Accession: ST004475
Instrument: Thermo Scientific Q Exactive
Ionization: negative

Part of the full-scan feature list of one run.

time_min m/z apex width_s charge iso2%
9.30 95.980 4.1e4 41 - -
9.30 156.895 3.6e4 12 - -
9.31 83.001 4.5e4 16 - -
9.31 159.894 4.5e4 12 - -
9.31 160.893 4.2e4 14 - -
9.33 76.970 3.9e4 32 - -
9.37 282.958 5.1e4 4 - -
9.38 96.939 1.1e5 2 - -
9.38 97.000 1.1e5 3 - -
9.38 260.976 6.7e4 5 - -
9.38 338.067 6.5e4 7 - -
9.38 432.558 3.3e4 5 - -
9.39 205.035 6.6e4 5 - -
9.40 294.993 2.0e5 3 - -
9.40 410.563 1.1e5 5 - -
9.40 336.887 9.0e4 6 - -
9.40 173.009 8.2e4 6 - -
9.40 161.914 6.2e4 7 - -
9.40 298.932 6.0e4 5 - -
9.40 171.911 4.6e4 10 - -
9.40 456.846 3.7e4 3 - -
9.40 195.906 3.3e4 4 - -
9.40 216.020 3.0e4 4 - -
9.41 194.906 2.6e5 4 - -
9.41 140.964 2.0e5 7 - -
9.41 217.016 1.4e5 3 - -
9.41 337.040 9.3e4 3 - -
9.41 434.864 5.9e4 6 - -
9.41 293.997 5.7e4 4 - -
9.41 161.009 4.2e4 9 - -
9.41 89.991 3.3e4 5 - -
9.41 236.953 3.0e4 5 - -
9.42 196.976 2.0e5 9 - -
9.42 216.854 4.7e4 5 - -
9.42 156.945 4.5e4 7 - -
9.42 210.992 4.0e4 7 - -
9.42 274.872 3.9e4 4 - -
9.42 305.069 3.0e4 10 - -
9.43 114.934 1.1e5 12 - -
9.43 156.999 8.6e4 51 - -
9.43 152.986 4.7e4 7 - -
9.44 266.900 1.8e5 5 - -
9.44 289.033 8.4e4 8 - -
9.44 282.962 5.6e4 12 - -
9.44 532.841 4.5e4 8 - -
9.44 458.853 3.9e4 10 - -
9.45 117.929 2.5e5 6 - -
9.45 284.911 1.3e5 6 - -
9.45 176.926 6.2e4 5 - -
9.45 161.936 5.8e4 13 - -
9.45 135.895 4.2e4 6 - -
9.45 213.186 3.2e4 7 - -
9.46 134.895 3.0e5 14 - -
9.46 296.820 2.1e5 8 1 -
9.46 136.892 9.4e4 11 - -
9.46 194.859 8.6e4 4 - -
9.46 334.880 7.9e4 31 - -
9.46 196.806 6.4e4 4 - -
9.46 219.012 6.2e4 10 - -
9.47 78.936 2.7e5 3 - -
9.47 195.033 1.1e5 3 - -
9.47 198.899 1.1e5 11 - -
9.47 115.921 8.6e4 13 - -
9.47 118.927 5.9e4 9 - -
9.47 176.860 4.2e4 3 - -
9.47 362.051 3.7e4 8 - -
9.47 78.936 3.3e5 5 - -
9.47 186.965 6.8e4 16 - -
9.47 174.988 6.3e4 8 - -
9.47 187.996 4.3e4 9 - -
9.47 179.976 3.8e4 23 - -
9.47 523.999 3.8e4 11 - -
9.48 425.081 9.4e4 11 - -
9.48 232.902 6.1e4 17 - -
9.48 330.879 3.1e4 18 - -
9.48 500.972 3.0e4 5 - -
9.48 132.924 3.0e4 10 - -
9.49 194.900 3.4e5 11 - -
9.49 220.943 4.4e4 7 - -
9.49 546.930 3.9e4 14 - -
9.49 356.999 3.2e4 5 - -
9.50 586.854 9.9e4 10 - -
9.50 179.884 5.2e4 8 - -
9.50 226.830 4.8e4 9 - -
9.50 79.963 4.5e4 17 - -
9.50 706.813 4.3e4 8 - -
9.50 175.946 4.2e4 27 - -
9.50 176.890 3.1e4 4 - -
9.51 198.918 2.5e5 24 - -
9.51 488.877 2.5e5 13 - -
9.51 510.859 1.4e5 18 - -
9.51 296.982 1.4e5 27 - -
9.51 294.928 9.1e4 14 - -
9.51 202.932 8.2e4 15 - -
9.51 292.915 8.1e4 6 - -
9.51 198.983 6.1e4 17 - -
9.51 610.800 5.8e4 9 - -
9.51 174.934 5.3e4 13 - -
9.51 236.903 5.2e4 13 - -
9.51 392.904 3.0e4 5 - -
9.52 198.893 1.8e5 12 - -
9.52 294.872 9.4e4 9 - -
9.52 608.836 8.5e4 17 - -
9.52 496.863 8.4e4 12 - -
9.52 174.988 5.2e4 10 - -
9.52 644.907 5.0e4 13 - -
9.52 414.846 4.1e4 11 - -
9.52 397.890 3.0e4 8 - -
9.53 80.963 2.9e5 18 - -
9.53 118.927 5.3e4 5 - -
9.53 116.983 4.3e4 19 - -
9.53 184.001 3.7e4 5 - -
9.54 398.886 1.0e5 13 - -
9.54 432.856 3.8e4 6 - -
9.54 684.830 3.1e4 8 - -
9.55 86.000 2.4e5 4 - -
9.55 140.977 1.8e5 10 - -
9.55 97.974 1.7e5 19 - -
9.55 512.822 6.5e4 13 - -
9.55 196.807 5.7e4 9 - -
9.55 289.115 4.8e4 9 - -
9.55 742.883 4.2e4 13 - -
9.55 300.909 3.7e4 11 - -
9.56 194.860 1.3e5 11 - -
9.56 122.966 3.1e4 25 - -
9.57 139.980 5.7e4 21 - -
9.57 97.976 3.8e4 10 - -
9.60 194.858 7.4e4 15 - -
9.60 295.986 4.2e4 25 - -
9.60 78.967 3.9e4 12 - -
9.60 312.172 3.0e4 4 - -
9.62 111.020 3.2e5 2 - -
9.62 98.025 2.7e5 2 - -
9.62 138.980 2.3e5 2 - -
9.62 106.041 1.5e5 5 - -
9.62 140.977 1.5e5 16 - -
9.62 116.035 1.1e5 3 - -
9.62 119.077 7.4e4 3 - -
9.62 130.051 6.9e4 3 - -
9.62 144.067 6.9e4 4 - -
9.62 118.051 6.6e4 3 - -
9.62 158.082 6.0e4 3 - -
9.62 92.034 5.6e4 3 - -
9.62 86.025 5.5e4 5 - -
9.62 124.040 5.3e4 7 - -
9.62 132.946 5.1e4 7 - -
9.62 118.993 4.6e4 4 - -
9.62 127.015 4.2e4 5 - -
9.62 271.228 3.3e4 7 - -
9.63 86.000 2.3e5 9 - -
9.63 159.103 4.4e4 3 - -
9.63 387.551 3.7e4 5 - -
9.63 764.866 3.7e4 3 - -
9.64 127.897 3.3e5 73 - -
9.64 372.040 1.9e5 5 2 -
9.64 744.084 1.6e5 6 1 -
9.64 604.069 4.9e4 7 - -
9.65 165.041 3.7e4 8 - -
9.65 630.818 3.2e4 30 - -
9.66 115.004 7.7e4 11 - -
9.67 323.028 4.1e4 5 - -
9.68 175.025 1.0e5 6 - -
9.69 402.995 3.4e5 6 1 -
9.69 113.025 1.5e5 9 - -
9.69 289.512 1.2e5 6 2 -
9.69 601.009 4.5e4 5 - -
9.70 194.860 6.9e4 9 - -
9.70 300.001 4.6e4 4 - -
9.71 356.999 5.1e4 7 - -
9.71 262.032 4.8e4 7 - -
9.71 176.861 3.6e4 11 - -
9.72 259.022 3.3e5 7 1 -
9.72 265.042 7.4e4 7 - -
9.77 603.965 2.8e5 8 - -
9.77 254.959 1.0e5 33 - -
9.77 156.999 7.9e4 10 - -
9.77 252.992 4.3e4 10 - -
9.78 96.980 6.9e4 11 - -
9.79 252.491 2.9e5 8 - -
9.79 701.942 5.0e4 8 - -
9.79 505.622 3.5e4 10 - -
9.80 122.033 1.8e5 63 - -
9.80 527.970 1.5e5 11 1 -
9.80 293.486 1.2e5 10 - -
9.80 312.464 7.2e4 8 - -
9.80 625.947 7.1e4 11 - -
9.80 587.979 5.4e4 13 - -
9.81 141.071 1.8e5 6 - -
9.81 115.004 8.3e4 6 - -
9.81 604.969 3.5e4 8 - -
9.81 506.351 3.4e4 10 - -
9.82 263.475 1.2e5 10 2 -
9.84 273.002 2.3e5 7 - -
9.84 96.979 6.4e4 6 - -
9.84 370.979 4.5e4 7 - -
9.85 83.001 4.3e4 13 - -
9.85 138.971 4.3e4 49 - -
9.86 402.011 7.9e4 9 - -
9.88 141.070 1.9e5 8 - -
9.88 254.913 1.5e5 49 - -
9.89 115.004 6.9e4 34 - -
9.89 238.981 3.0e4 16 - -
9.90 135.051 3.2e4 20 - -
9.92 140.963 1.9e5 8 - -
9.92 280.910 3.2e4 55 - -
9.94 148.906 6.8e4 38 - -
9.94 532.841 5.2e4 28 - -
9.95 122.033 1.8e5 5 1 -
9.95 141.071 1.7e5 4 - -
9.95 78.982 1.4e5 4 - -
9.96 156.999 8.8e4 47 - -
9.98 140.963 1.9e5 7 - -
9.98 78.936 1.4e5 8 - -
9.98 83.001 4.7e4 37 - -
10.00 164.021 5.3e4 22 - -
10.01 96.940 1.4e5 2 - -
10.01 136.863 3.6e4 4 - -
10.02 337.040 3.4e4 33 - -
10.04 78.981 1.4e5 5 - -
10.06 78.937 1.1e5 14 - -
10.06 294.993 7.4e4 25 - -
10.06 217.016 5.0e4 37 - -
10.07 161.082 3.4e4 182 - -
10.09 96.961 3.2e5 4 - -
10.12 136.863 4.2e4 7 - -
10.12 190.936 3.3e4 13 - -
10.13 442.017 7.1e4 13 - -
10.13 281.039 3.1e4 21 - -
10.15 97.001 3.3e5 4 - -
10.15 122.033 1.7e5 10 - -
10.15 105.955 6.6e4 11 - -
10.16 378.013 1.0e5 20 - -
10.16 475.989 5.6e4 19 - -
10.17 141.071 2.0e5 3 - -
10.17 259.022 4.9e4 8 - -
10.18 96.961 3.1e5 5 - -
10.19 122.033 1.8e5 11 - -
10.19 122.985 1.1e5 27 - -
10.19 324.083 4.2e4 28 - -
10.20 482.961 2.9e5 11 - -
10.20 169.046 1.1e5 24 1 -
10.20 497.971 4.2e4 20 - -
10.21 402.995 9.2e4 12 - -
10.22 140.963 1.0e5 8 - -
10.23 140.963 2.1e5 12 - -
10.23 240.977 4.6e4 10 - -
10.23 165.041 3.2e4 311 - -
10.23 483.965 3.0e4 12 - -
10.24 136.863 4.4e4 14 - -
10.24 362.039 4.3e4 27 - -
10.25 96.960 2.5e5 3 - -
10.26 140.964 1.8e5 6 - -
10.26 105.955 5.4e4 16 - -
10.26 83.001 4.1e4 14 - -
10.26 241.961 3.7e4 13 - -
10.28 97.000 3.0e5 3 - -
10.28 141.070 2.1e5 12 - -
10.28 123.027 4.7e4 90 - -
10.28 242.200 4.1e4 29 - -
10.28 191.104 3.9e4 29 - -
10.31 399.994 4.7e4 27 - -
10.32 118.993 3.1e4 125 - -
10.34 97.000 2.8e5 4 - -
10.36 122.033 1.7e5 6 - -
10.36 165.038 4.0e4 173 - -
10.37 194.906 1.2e5 43 - -
10.38 96.939 2.6e5 5 - -
10.38 148.906 6.6e4 9 - -
10.38 224.803 4.4e4 97 - -
10.39 78.937 6.5e4 10 - -
10.39 83.001 4.1e4 9 - -
10.40 96.960 2.4e5 18 - -
10.40 78.982 6.2e4 12 - -
10.40 105.955 6.0e4 9 - -
10.40 83.050 4.3e4 13 - -
10.41 217.108 3.0e4 42 - -
10.43 155.874 5.0e4 179 - -
10.45 652.171 3.4e4 9 - -
10.46 97.000 2.5e5 15 - -
10.48 105.955 4.9e4 2 - -
10.51 140.963 2.0e5 17 - -
10.51 132.868 1.9e5 171 - -
10.54 148.906 6.4e4 7 - -
10.54 136.863 5.4e4 27 - -
10.55 122.033 1.7e5 6 - -
10.55 134.865 1.1e5 171 - -
10.56 104.021 7.7e4 164 - -
10.56 306.067 4.1e4 12 - -
10.57 105.955 6.9e4 5 - -
10.58 333.029 2.8e5 10 2 -
10.58 334.026 1.2e5 11 2 -
10.58 709.122 3.1e4 12 - -
10.59 115.004 5.8e4 15 - -
10.60 667.064 2.9e5 11 1 47
10.60 122.034 1.4e5 2 - -
10.60 134.866 7.6e4 91 - -
10.60 633.127 5.7e4 13 1 -
10.63 156.999 8.2e4 6 - -
10.63 743.072 8.2e4 9 1 -
10.63 148.906 7.0e4 14 - -
10.64 97.000 1.7e5 4 - -
10.65 105.955 6.5e4 10 - -
10.68 179.038 2.6e5 84 - -
10.71 96.960 2.1e5 10 - -
10.71 141.070 1.9e5 4 - -
10.71 97.000 1.5e5 6 - -
10.74 121.032 5.4e4 6 - -
10.76 141.071 2.0e5 4 - -
10.76 423.030 7.8e4 18 - -
10.76 481.977 4.7e4 15 - -
10.76 78.981 4.1e4 8 - -
10.77 156.999 7.8e4 11 - -
10.80 140.963 2.1e5 5 - -
10.80 78.936 4.0e4 16 - -
10.81 83.001 4.9e4 14 - -
10.82 141.070 1.5e5 4 - -
10.83 148.906 6.0e4 63 - -
10.85 233.103 4.7e4 208 - -
10.85 260.892 4.6e4 91 - -
10.85 245.103 4.4e4 323 - -
10.85 291.145 3.9e4 59 - -
10.86 156.998 6.6e4 2 - -
10.86 136.863 3.8e4 33 - -
10.87 140.964 1.8e5 6 - -
10.87 105.955 4.9e4 5 - -
10.89 96.939 1.3e5 6 - -
10.93 83.049 4.7e4 12 - -
10.94 105.955 5.1e4 4 - -
10.94 78.982 3.2e4 16 - -
10.95 96.960 1.9e5 10 - -
10.96 122.033 1.7e5 9 - -
10.99 140.964 2.0e5 6 - -
10.99 78.937 3.4e4 34 - -
11.00 122.034 1.6e5 3 1 -
11.00 83.001 4.8e4 33 - -
11.03 105.955 5.0e4 5 - -
11.05 140.963 2.0e5 4 - -
11.05 156.999 8.4e4 14 - -
11.10 83.049 4.7e4 34 - -
11.10 442.017 3.3e4 30 - -
11.11 179.038 2.5e5 65 - -
11.11 141.071 1.9e5 27 - -
11.11 535.084 1.4e5 9 1 -
11.11 96.939 8.2e4 3 - -
11.11 535.586 4.5e4 10 2 -
11.12 96.960 1.8e5 8 - -
11.12 521.983 3.6e4 27 - -
11.14 105.955 4.8e4 8 - -
11.16 140.963 1.9e5 13 - -
11.16 141.070 7.2e4 7 - -
11.21 97.001 1.0e5 16 - -
11.24 96.960 1.7e5 11 - -
11.24 96.939 9.4e4 13 - -
11.28 215.092 7.5e4 356 - -
11.30 156.999 8.9e4 18 - -
11.31 265.057 4.8e4 30 - -
11.37 146.102 1.6e5 29 - -
11.37 227.101 7.2e4 41 - -
11.40 83.049 4.6e4 22 - -
11.48 105.955 4.8e4 4 - -
11.49 105.017 1.5e5 178 - -
11.53 140.963 1.5e5 6 - -
11.58 140.963 1.8e5 6 - -
11.58 181.947 4.3e4 170 - -
11.59 122.033 1.7e5 12 - -
11.62 141.071 1.8e5 4 - -
11.62 98.974 4.9e4 4 - -
11.64 105.955 5.1e4 10 - -
11.69 140.964 1.8e5 8 - -
11.70 119.077 3.6e4 114 - -
11.73 156.999 8.4e4 41 - -
11.73 96.939 7.3e4 25 - -
11.75 105.955 4.8e4 10 - -
11.75 98.974 4.5e4 8 - -
11.77 140.964 1.8e5 13 - -
11.79 83.001 4.6e4 41 - -
11.87 140.963 1.7e5 4 - -
11.91 98.974 3.7e4 6 - -
11.92 105.955 4.9e4 11 - -
11.95 96.939 6.1e4 15 - -
11.98 140.963 1.9e5 6 - -
12.01 123.989 4.6e4 127 - -
12.01 98.974 4.1e4 10 - -
12.07 141.070 1.5e5 3 - -
12.10 141.071 1.9e5 4 - -
12.10 119.077 3.9e4 33 - -
12.12 97.000 6.0e4 4 - -
12.13 273.134 3.3e4 158 - -
12.14 146.966 3.2e5 119 - -
12.15 140.963 1.8e5 4 - -
12.17 105.955 4.5e4 6 - -
12.18 96.939 6.1e4 4 - -
12.23 162.960 3.7e4 73 - -
12.24 156.999 8.8e4 12 - -
12.25 180.924 6.2e4 174 - -
12.27 105.955 5.1e4 7 - -
12.31 141.071 2.0e5 10 - -
12.32 105.955 4.5e4 4 - -
12.39 156.998 8.1e4 7 - -
12.39 148.907 5.9e4 82 - -
